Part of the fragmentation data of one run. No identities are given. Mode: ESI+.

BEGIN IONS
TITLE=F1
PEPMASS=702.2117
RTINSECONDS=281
73.0487 2
147.0644 2
207.0311 3
221.0839 2
223.0638 13
267.0008 11
281.0505 18
285.0072 2
297.0824 9
299.0620 2
315.0908 3
341.0181 26
355.0695 66
371.1005 63
429.0880 44
445.1188 41
463.1314 2
519.1390 3
651.1419 2
667.1738 13
685.1868 2
702.2094 100
END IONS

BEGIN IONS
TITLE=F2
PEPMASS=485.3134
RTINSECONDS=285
351.2564 100
369.2688 14
407.2850 2
425.2908 16
485.3129 88
END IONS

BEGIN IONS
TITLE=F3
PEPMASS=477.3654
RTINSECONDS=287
59.0630 100
195.0293 17
335.1770 15
409.3240 13
417.1579 21
477.3608 30
END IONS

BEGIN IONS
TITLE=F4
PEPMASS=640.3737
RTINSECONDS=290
223.0518 3
224.0551 3
272.2087 2
279.1147 3
280.1171 3
335.1776 3
336.1793 5
337.1828 3
454.1252 5
455.1289 6
509.1838 3
510.1883 15
511.1906 28
566.2488 7
567.2529 26
622.3133 5
623.3135 100
END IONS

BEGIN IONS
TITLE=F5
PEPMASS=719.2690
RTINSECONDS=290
184.0746 11
325.0865 2
367.1036 1
385.1078 1
391.1417 1
451.1462 1
451.1630 1
475.0699 1
547.1241 1
603.1979 1
621.3151 1
659.2419 1
659.2755 1
661.2701 1
661.5097 1
661.5518 1
701.5634 1
719.2755 100
END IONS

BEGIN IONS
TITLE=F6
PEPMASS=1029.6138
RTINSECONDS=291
391.2811 3
409.3409 3
565.2642 5
566.2515 4
621.3068 28
622.3120 38
638.3173 5
638.3367 2
639.3378 13
643.2914 100
1029.6251 58
END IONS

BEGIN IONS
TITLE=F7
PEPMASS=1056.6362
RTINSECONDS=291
509.1837 5
565.2488 7
621.3093 100
638.3353 31
1056.6392 11
END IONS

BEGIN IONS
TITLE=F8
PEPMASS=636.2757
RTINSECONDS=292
148.1160 9
217.0172 8
397.3778 7
430.3690 68
509.1753 12
533.3156 33
544.4770 12
553.0200 13
556.4521 8
565.2410 13
573.4630 17
592.1766 13
601.3232 13
601.4380 55
601.4808 22
619.2717 33
619.2925 42
619.3229 9
619.3755 13
619.3961 20
621.3067 100
621.3314 22
END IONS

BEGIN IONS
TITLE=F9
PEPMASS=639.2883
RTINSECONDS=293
223.0523 5
224.0555 2
271.2059 3
272.2094 3
279.1151 5
280.1183 4
335.1776 5
336.1811 6
453.1226 5
454.1262 9
509.1852 14
510.1885 31
565.2471 6
566.2503 30
621.3093 5
622.3108 100
END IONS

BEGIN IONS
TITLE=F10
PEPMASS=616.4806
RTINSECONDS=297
101.0602 2
111.0451 3
129.0551 10
183.1023 2
201.1119 6
255.1960 12
273.2083 2
311.1492 2
327.2531 37
329.1586 4
345.2656 3
437.2869 3
455.2999 12
473.3092 5
557.1683 1
599.4502 51
616.4761 100
END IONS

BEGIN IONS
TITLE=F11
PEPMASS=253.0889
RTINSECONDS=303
59.0632 35
88.9383 3
114.9543 4
116.9684 63
134.9788 5
152.9897 3
195.0361 100
253.0900 15
END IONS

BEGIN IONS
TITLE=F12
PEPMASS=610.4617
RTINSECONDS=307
165.0910 28
184.0743 5
185.0807 2
221.0846 6
267.0022 4
281.0502 7
355.0670 17
400.9875 5
428.3958 2
431.3882 94
533.3254 2
593.4497 13
593.5098 2
610.4578 100
END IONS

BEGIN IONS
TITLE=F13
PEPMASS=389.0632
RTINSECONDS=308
116.9680 27
134.9780 4
195.0359 100
371.0524 19
389.0645 11
END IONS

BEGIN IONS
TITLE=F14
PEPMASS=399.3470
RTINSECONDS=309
57.0724 16
59.0634 41
71.0871 23
101.0600 23
101.0960 14
111.0422 39
124.9999 11
129.0545 74
129.0985 9
199.0715 86
255.1982 100
256.9632 44
296.2946 30
299.1643 94
319.1989 14
321.0296 14
338.9668 94
354.3663 11
358.2465 15
381.3083 27
382.1825 11
382.3518 19
END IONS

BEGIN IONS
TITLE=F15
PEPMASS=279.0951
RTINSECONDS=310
57.0742 1
98.9757 47
121.0318 3
128.0588 1
149.0232 55
149.0569 1
158.9969 32
159.0342 14
171.0371 3
173.0506 4
177.0064 6
177.0472 3
183.0372 1
196.9197 2
201.0460 55
205.0855 7
219.0154 7
219.0586 6
219.0871 4
279.0929 100
END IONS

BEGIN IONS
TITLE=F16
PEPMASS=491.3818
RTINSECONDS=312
59.0625 62
100.1095 5
117.0356 2
195.0333 11
454.7465 6
456.3594 43
474.3108 6
491.3833 100
END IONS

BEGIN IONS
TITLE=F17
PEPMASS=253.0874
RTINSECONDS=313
59.0633 36
114.9536 3
116.9689 69
134.9792 5
152.9889 3
195.0367 100
END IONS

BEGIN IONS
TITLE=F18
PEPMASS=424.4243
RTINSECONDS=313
59.0632 100
89.0614 5
100.1108 2
133.0875 6
149.0262 4
239.1451 16
279.1572 6
364.1911 3
407.3298 18
424.4250 92
END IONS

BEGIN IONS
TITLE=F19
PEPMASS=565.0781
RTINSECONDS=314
116.9680 3
195.0371 25
268.9543 2
310.9982 7
329.0092 12
353.0612 2
371.0546 100
565.0834 8
END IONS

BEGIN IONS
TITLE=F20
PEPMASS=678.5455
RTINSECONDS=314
86.0984 1
124.9978 1
184.0736 21
185.0771 10
186.0796 10
187.0816 2
660.5541 1
675.5389 1
678.5473 100
END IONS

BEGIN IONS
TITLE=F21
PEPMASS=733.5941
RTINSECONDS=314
184.0733 27
657.5255 2
675.5425 100
733.5982 17
END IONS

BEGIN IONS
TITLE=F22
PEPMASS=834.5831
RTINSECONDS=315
236.2382 12
264.2701 11
462.4662 3
474.4661 12
492.4762 87
510.4886 14
654.5352 3
774.5031 6
774.5336 4
816.5789 100
831.9174 2
834.5857 79
END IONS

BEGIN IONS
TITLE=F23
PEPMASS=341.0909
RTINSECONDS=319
59.0655 8
91.0588 8
152.0600 20
171.0536 4
178.8544 4
228.0941 14
229.0400 25
247.0527 6
259.0631 26
341.0876 100
END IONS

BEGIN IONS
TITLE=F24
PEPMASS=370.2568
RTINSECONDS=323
55.0576 1
60.0830 1
81.0680 2
86.0977 3
118.9216 5
135.9247 1
162.9469 23
180.9556 1
180.9647 2
184.0766 1
222.0193 7
240.0277 1
262.2514 19
299.1682 1
353.3480 1
361.2525 24
370.2579 100
END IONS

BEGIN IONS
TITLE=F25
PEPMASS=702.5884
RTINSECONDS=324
124.9997 3
184.0732 100
185.0763 23
684.5486 5
END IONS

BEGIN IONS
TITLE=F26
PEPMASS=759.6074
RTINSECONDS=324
184.0730 28
701.5554 100
END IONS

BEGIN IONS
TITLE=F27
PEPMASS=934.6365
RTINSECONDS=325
415.1751 5
471.2361 7
527.2999 13
563.2258 3
581.2382 7
583.3602 3
619.2904 3
637.2981 10
639.4185 2
675.3494 5
675.3842 1
693.3600 15
731.4107 9
749.4236 23
787.4772 2
805.4839 8
843.5317 2
861.5463 2
899.6199 1
917.6108 1
934.6349 100
END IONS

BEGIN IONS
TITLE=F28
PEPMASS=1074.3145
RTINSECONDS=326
527.3093 3
540.4764 9
541.4851 7
664.4638 11
665.4823 6
723.5367 100
724.5368 43
725.5188 3
727.2057 2
1074.3096 41
END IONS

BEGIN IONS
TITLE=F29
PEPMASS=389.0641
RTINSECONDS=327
116.9683 27
134.9789 4
195.0361 100
371.0541 21
389.0640 7
END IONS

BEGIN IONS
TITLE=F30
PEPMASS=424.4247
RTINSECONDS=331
58.0628 2
58.8895 3
59.0634 100
133.0858 7
162.9478 3
239.1483 13
355.2456 2
355.7539 2
364.2581 18
364.7511 5
389.2889 2
407.3348 6
424.4287 50
END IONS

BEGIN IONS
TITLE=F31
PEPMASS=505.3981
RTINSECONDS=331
59.0628 100
165.0850 2
167.0736 5
195.0376 3
414.7440 4
445.3534 2
470.3821 4
505.4008 80
END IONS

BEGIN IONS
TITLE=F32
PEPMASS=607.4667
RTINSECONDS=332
59.0629 22
195.0351 7
217.0209 2
413.2617 22
547.3458 14
547.3594 20
607.4699 100
END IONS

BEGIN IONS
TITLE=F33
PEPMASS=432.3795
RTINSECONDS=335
57.0728 2
95.0866 3
166.0630 2
167.0703 2
305.3203 3
323.3298 16
341.3399 6
397.3669 100
415.3777 63
END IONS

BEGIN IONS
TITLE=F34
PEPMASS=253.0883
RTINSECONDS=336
59.0637 47
88.9379 3
114.9525 2
116.9684 73
134.9785 6
152.9896 2
195.0366 100
253.0917 10
END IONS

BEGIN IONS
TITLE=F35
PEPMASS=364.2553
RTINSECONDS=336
118.9224 11
162.9448 35
250.2558 24
329.2569 12
334.2284 5
355.2511 36
364.2571 100
END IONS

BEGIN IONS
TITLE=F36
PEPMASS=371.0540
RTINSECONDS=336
59.0632 11
111.0498 2
116.9673 33
134.9802 3
147.0649 5
159.0134 5
178.0378 2
184.8569 5
195.0350 84
232.9860 3
252.9655 2
268.9543 10
295.0042 2
310.9886 3
310.9972 13
311.0228 2
329.0073 18
353.0383 13
371.0546 100
END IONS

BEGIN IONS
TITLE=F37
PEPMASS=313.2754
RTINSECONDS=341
59.0623 2
65.0493 2
69.0736 4
85.0983 2
91.0555 68
93.0375 4
109.1095 2
149.0245 68
205.0874 13
239.0756 11
257.2448 9
271.9500 4
295.2355 3
296.1827 11
296.2019 2
313.2757 100
END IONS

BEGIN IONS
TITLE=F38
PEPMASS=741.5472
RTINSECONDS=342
184.0727 5
547.4581 1
552.4940 1
558.4802 14
569.4457 3
600.4918 1
637.0087 1
680.4452 1
681.4653 1
682.4758 20
693.4306 1
693.4559 1
693.4930 1
724.5428 1
730.5334 20
732.5445 1
733.5437 1
741.5438 100
END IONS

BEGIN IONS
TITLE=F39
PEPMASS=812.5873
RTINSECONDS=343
184.0725 13
627.5246 4
752.5089 2
754.5307 100
812.5859 30
END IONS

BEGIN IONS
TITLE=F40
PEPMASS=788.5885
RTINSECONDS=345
184.0733 16
594.4763 2
730.5331 100
788.5951 39
END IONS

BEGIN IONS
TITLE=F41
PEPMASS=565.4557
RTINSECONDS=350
59.0633 8
116.9695 3
195.0364 24
268.9536 3
295.0006 2
310.9973 6
329.0056 13
353.0406 5
371.0543 100
429.3718 9
489.3933 23
565.4489 21
END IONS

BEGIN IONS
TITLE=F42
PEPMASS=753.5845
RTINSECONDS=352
146.9816 3
184.0720 35
542.4648 2
542.4977 2
543.4849 2
548.4772 4
570.4703 2
619.4541 3
620.4619 4
666.4771 10
667.4728 2
694.4344 12
703.5543 5
703.5818 5
704.5768 11
725.5540 15
726.5549 18
726.5847 2
735.5573 3
743.4493 5
744.4645 2
753.5817 100
END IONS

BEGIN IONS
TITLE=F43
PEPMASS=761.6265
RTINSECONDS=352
184.0736 29
703.5696 100
761.6212 14
END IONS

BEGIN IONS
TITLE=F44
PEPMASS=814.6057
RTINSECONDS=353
184.0735 13
756.5493 100
814.6019 16
END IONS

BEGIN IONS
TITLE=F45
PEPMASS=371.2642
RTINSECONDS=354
59.0641 3
67.0587 2
104.1121 2
116.9690 6
118.9205 3
136.9295 2
162.9476 21
166.0601 2
180.9544 6
184.0766 3
195.0350 9
222.0206 6
239.1464 3
240.0224 2
264.2665 10
268.2610 2
294.2048 4
353.2585 5
354.3629 5
362.2617 42
362.7664 5
371.2657 100
END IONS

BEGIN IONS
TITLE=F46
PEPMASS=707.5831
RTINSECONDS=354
124.9982 1
184.0738 15
185.0772 10
186.0773 11
187.0792 3
188.0850 1
689.5782 1
705.2794 1
705.3123 1
707.5829 100
END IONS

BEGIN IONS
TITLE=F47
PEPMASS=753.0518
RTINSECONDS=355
125.0000 3
184.0748 37
520.4825 2
542.4912 44
619.4715 24
620.4819 3
666.4792 44
703.5762 64
703.6247 3
708.0980 3
723.0275 4
725.5518 100
743.4494 28
753.0462 20
END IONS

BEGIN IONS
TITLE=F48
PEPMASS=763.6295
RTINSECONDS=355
184.0740 21
185.0775 5
186.0790 3
704.5775 13
705.5787 100
763.6315 14
END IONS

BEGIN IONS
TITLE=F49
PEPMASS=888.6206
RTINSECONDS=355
184.0741 9
628.5352 11
830.5646 100
888.6165 18
END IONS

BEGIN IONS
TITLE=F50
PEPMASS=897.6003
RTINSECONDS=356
184.0744 18
703.5732 100
897.6004 17
END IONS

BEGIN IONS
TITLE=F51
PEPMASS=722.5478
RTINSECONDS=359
184.0734 2
264.2679 1
280.2634 2
346.0145 1
462.7976 2
502.4970 7
520.5071 8
652.4357 1
656.4288 1
682.4467 3
693.0088 7
693.5099 1
703.5754 1
720.2267 1
722.5455 100
END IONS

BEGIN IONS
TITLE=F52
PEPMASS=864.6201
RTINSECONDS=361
184.0738 10
806.5660 100
864.6201 16
END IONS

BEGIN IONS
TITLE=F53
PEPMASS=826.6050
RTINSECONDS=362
184.0735 16
768.5507 100
826.5975 34
END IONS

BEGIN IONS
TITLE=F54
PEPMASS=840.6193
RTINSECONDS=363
184.0739 12
782.5647 100
840.6172 15
END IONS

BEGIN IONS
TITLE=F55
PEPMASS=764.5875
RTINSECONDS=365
184.0743 26
337.2746 4
579.5345 3
623.5012 48
706.5361 100
END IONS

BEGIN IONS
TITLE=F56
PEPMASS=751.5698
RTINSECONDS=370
184.0737 2
568.5042 13
623.4082 1
692.4948 21
732.5537 1
751.5651 100
END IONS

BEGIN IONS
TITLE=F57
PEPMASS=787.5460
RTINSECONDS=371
184.0725 47
185.0744 4
186.0779 2
550.3163 3
668.4936 4
727.5727 22
728.4576 3
729.5845 100
733.5397 3
END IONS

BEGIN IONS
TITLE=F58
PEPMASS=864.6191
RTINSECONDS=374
184.0739 10
806.5645 100
864.6185 12
END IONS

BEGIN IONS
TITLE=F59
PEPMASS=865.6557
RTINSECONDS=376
184.0739 11
806.5663 7
807.5693 100
END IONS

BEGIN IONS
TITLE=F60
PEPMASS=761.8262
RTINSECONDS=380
125.0006 3
184.0737 100
185.0768 47
186.0781 36
187.0812 5
758.5647 4
759.1337 6
END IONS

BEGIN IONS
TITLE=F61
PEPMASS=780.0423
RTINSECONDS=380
184.0740 43
185.0764 6
597.4806 5
721.4769 6
758.5668 71
759.5710 100
760.5754 46
END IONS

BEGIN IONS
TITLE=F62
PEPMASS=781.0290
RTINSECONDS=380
146.9821 16
184.0738 86
185.0764 13
186.0786 5
465.2338 4
575.5073 22
576.5095 6
597.4844 70
598.4865 35
621.4838 5
721.4755 80
722.4802 34
745.4730 2
758.5630 58
759.5748 88
760.5750 100
761.5759 69
762.5806 10
762.6133 4
778.0143 5
781.0236 5
END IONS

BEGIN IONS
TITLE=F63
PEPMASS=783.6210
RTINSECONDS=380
86.0987 3
125.0012 8
184.0741 100
185.0769 42
496.3364 3
497.3446 3
781.0570 16
END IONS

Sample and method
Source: Homo sapiens
Method: positive mode QTOF
Material: fasted plasma
Clinical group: bipolar disorder (type I)
Project: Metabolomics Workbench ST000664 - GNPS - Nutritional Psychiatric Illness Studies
